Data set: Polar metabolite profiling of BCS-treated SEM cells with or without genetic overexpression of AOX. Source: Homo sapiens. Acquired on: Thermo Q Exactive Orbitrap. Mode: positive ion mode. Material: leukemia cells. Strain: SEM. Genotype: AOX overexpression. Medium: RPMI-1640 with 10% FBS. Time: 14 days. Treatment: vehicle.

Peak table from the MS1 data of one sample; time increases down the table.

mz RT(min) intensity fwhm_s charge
723.969 14.51 6.1e4 16 -
745.939 14.54 5.2e4 14 -
189.134 14.67 1.1e5 19 -
539.992 14.67 5.2e4 37 -
830.417 14.67 3.9e4 16 -
139.123 14.69 5.8e5 650 -
521.063 14.69 1.6e5 17 1
88.075 14.77 5.8e5 238 -
241.154 14.77 5.8e4 466 -
82.013 14.80 5.2e4 312 -
182.165 14.90 9.7e4 465 -
617.942 15.01 4.3e4 11 -
779.420 15.11 4.5e4 14 -
257.932 15.19 1.4e5 19 -
262.887 15.24 5.1e4 15 -
431.382 15.24 4.4e4 120 -
429.998 15.26 1.5e5 14 -
436.339 15.26 5.4e4 193 -
464.371 15.26 4.2e4 127 -
434.954 15.29 7.6e4 15 -
472.910 15.29 4.3e4 15 -
168.138 15.29 4.2e4 444 -
456.936 15.32 2.0e5 17 -
475.968 15.32 5.2e4 17 -
172.133 15.34 1.5e5 475 -
497.951 15.34 5.1e4 19 -
116.045 15.39 1.0e5 48 -
296.044 15.39 5.7e4 107 -
134.056 15.42 6.3e4 43 -
219.174 15.45 4.4e4 446 -
87.104 15.55 4.7e4 129 -
180.044 15.60 4.6e4 306 -
159.149 15.73 7.5e4 311 -
798.991 15.89 7.5e4 25 1
111.091 16.04 4.6e5 354 -
184.180 16.04 1.9e5 471 -
89.107 16.12 4.0e4 252 -
143.106 16.22 4.0e4 400 -
378.898 16.28 3.9e4 128 -
176.103 16.38 1.8e5 31 -
199.169 16.46 1.3e5 466 -
346.980 16.46 3.9e4 108 -
158.165 16.54 3.2e5 84 1
176.139 16.54 3.8e4 95 -
351.935 16.62 1.0e5 127 -
311.944 16.67 5.6e4 137 -
191.127 16.75 8.6e4 477 -
177.054 16.75 6.0e4 462 -
233.967 16.75 5.4e4 103 -
141.051 16.77 4.4e4 210 -
164.103 16.85 1.8e5 53 -
375.935 16.90 7.9e4 127 -
274.993 17.01 5.2e4 125 -
198.000 17.11 6.3e4 120 -
374.901 17.14 1.7e5 80 1
221.016 17.16 4.0e4 133 -
152.128 17.21 6.1e4 466 -
452.879 17.21 6.0e4 114 -
438.839 17.21 5.0e4 50 -
297.958 17.29 7.0e4 114 -
367.092 17.32 4.1e4 83 -
197.016 17.35 7.5e4 123 -
274.943 17.45 3.9e4 78 -
143.039 17.48 1.5e5 112 -
273.959 17.48 4.6e4 94 -
119.039 17.48 3.9e4 111 -
161.050 17.50 7.1e4 87 -
440.941 17.50 6.8e4 17 -
296.924 17.53 1.0e5 44 -
378.872 17.53 4.2e4 28 -
218.948 17.55 5.7e4 22 -
362.896 17.55 4.8e4 17 -
398.870 17.58 4.9e4 11 -
356.854 17.58 3.9e4 8 -
464.841 17.61 5.1e4 8 -
130.957 17.68 2.7e5 8 -
157.133 17.68 8.6e4 329 -
167.154 17.68 6.2e4 258 -
140.971 17.71 2.6e5 21 -
186.944 17.71 1.3e5 53 -
249.184 17.73 1.1e5 54 -
121.086 17.73 6.5e4 20 -
312.906 17.73 4.7e4 9 -
136.021 17.76 2.1e5 503 -
250.891 17.76 1.0e5 9 -
462.145 17.76 6.3e4 23 -
141.138 17.78 1.8e5 359 -
226.936 17.78 1.4e5 9 -
104.008 17.78 1.3e5 7 -
202.921 17.78 1.3e5 10 -
378.877 17.78 1.2e5 10 -
212.032 17.81 1.5e5 19 -
304.247 17.81 9.7e4 227 -
128.941 17.83 2.3e5 9 -
655.325 17.83 2.2e5 19 -
170.096 17.83 1.9e5 597 -
261.130 17.83 1.2e5 21 -
75.200 17.83 1.1e5 9 -
82.089 17.83 8.4e4 6 -
128.991 17.85 5.6e5 23 -
